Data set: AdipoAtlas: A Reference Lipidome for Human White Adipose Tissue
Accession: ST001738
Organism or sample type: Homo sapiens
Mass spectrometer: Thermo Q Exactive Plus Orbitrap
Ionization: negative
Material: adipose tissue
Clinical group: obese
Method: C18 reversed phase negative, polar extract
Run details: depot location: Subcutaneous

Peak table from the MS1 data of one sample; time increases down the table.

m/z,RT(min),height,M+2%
197.963,11.52,7.7e4,-
206.973,11.52,4.2e5,-
362.941,11.52,3.7e5,-
296.951,11.52,5.5e4,-
169.833,11.52,4.4e4,-
167.837,11.54,5.5e4,-
327.921,11.54,5.2e4,-
463.896,11.54,4.9e4,-
583.884,11.55,3.7e4,-
310.931,11.56,8.8e5,-
232.764,11.56,1.9e5,-
504.864,11.56,1.4e5,-
510.881,11.56,1.4e5,-
438.874,11.56,5.5e4,-
284.925,11.56,5.5e4,-
592.838,11.56,3.8e4,-
368.890,11.57,2.3e5,-
578.869,11.57,9.9e4,-
352.912,11.58,8.2e4,-
513.254,11.60,4.8e4,-
394.892,11.65,9.6e4,-
296.890,11.69,7.8e4,-
566.903,11.70,6.7e4,-
311.934,11.70,6.3e4,-
298.887,11.70,5.8e4,-
432.865,11.70,4.2e4,-
402.885,11.71,6.8e4,-
444.891,11.71,6.5e4,-
588.837,11.71,6.1e4,-
378.918,11.74,1.1e6,-
304.914,11.74,2.5e5,-
148.950,11.74,6.8e4,-
364.938,11.74,6.7e4,-
228.903,11.74,5.3e4,-
358.861,11.74,3.8e4,-
166.924,11.75,1.2e5,-
498.847,11.75,5.2e4,-
634.822,11.75,4.1e4,-
370.887,11.76,8.1e4,-
646.857,11.76,5.1e4,-
570.847,11.77,3.9e4,-
520.850,11.77,8.2e4,-
259.934,11.77,6.5e4,-
604.872,11.77,6.2e4,-
666.842,11.77,5.9e4,-
656.825,11.77,4.4e4,-
469.913,11.78,4.9e4,-
333.938,11.81,9.2e4,-
472.417,11.81,4.3e4,-
430.928,11.83,1.2e5,-
492.899,11.83,7.7e4,-
587.381,11.83,5.2e4,-
514.893,11.84,5.3e5,-
498.397,11.84,2.4e5,-
526.867,11.84,8.0e4,-
427.398,11.84,7.9e4,-
594.854,11.84,4.0e4,-
599.871,11.84,3.7e4,-
520.910,11.84,3.6e5,-
913.584,11.84,3.5e5,-
490.394,11.84,2.4e5,-
540.388,11.84,1.4e5,-
560.886,11.84,6.2e4,-
469.401,11.84,4.1e4,-
542.364,11.85,9.2e4,-
786.843,11.85,6.4e4,-
854.830,11.86,3.8e4,-
234.912,11.87,5.9e4,-
489.391,11.88,6.9e5,-
424.912,11.88,9.5e4,-
475.409,11.88,8.8e4,-
499.401,11.88,7.7e4,-
531.883,11.88,4.5e4,-
426.395,11.89,2.9e5,-
656.885,11.89,1.2e5,-
718.856,11.89,1.1e5,-
384.875,11.89,9.4e4,-
628.874,11.89,5.0e4,-
466.376,11.89,4.7e4,-
516.426,11.89,4.0e4,-
586.378,11.90,1.3e5,-
333.898,11.90,4.3e4,-
650.868,11.90,1.9e5,-
598.855,11.90,8.2e4,-
712.839,11.90,7.5e4,-
571.318,11.90,6.6e4,-
497.401,11.90,6.4e4,-
724.873,11.90,5.3e4,-
541.391,11.90,4.4e4,-
537.900,11.90,4.0e4,-
446.906,11.91,6.4e5,-
582.881,11.91,3.3e5,-
588.898,11.91,2.3e5,-
576.864,11.91,1.8e5,-
390.892,11.91,1.3e5,-
316.887,11.91,1.1e5,-
536.884,11.91,8.4e4,-
472.421,11.91,8.3e4,-
498.916,11.91,8.0e4,-
561.289,11.91,7.0e4,-
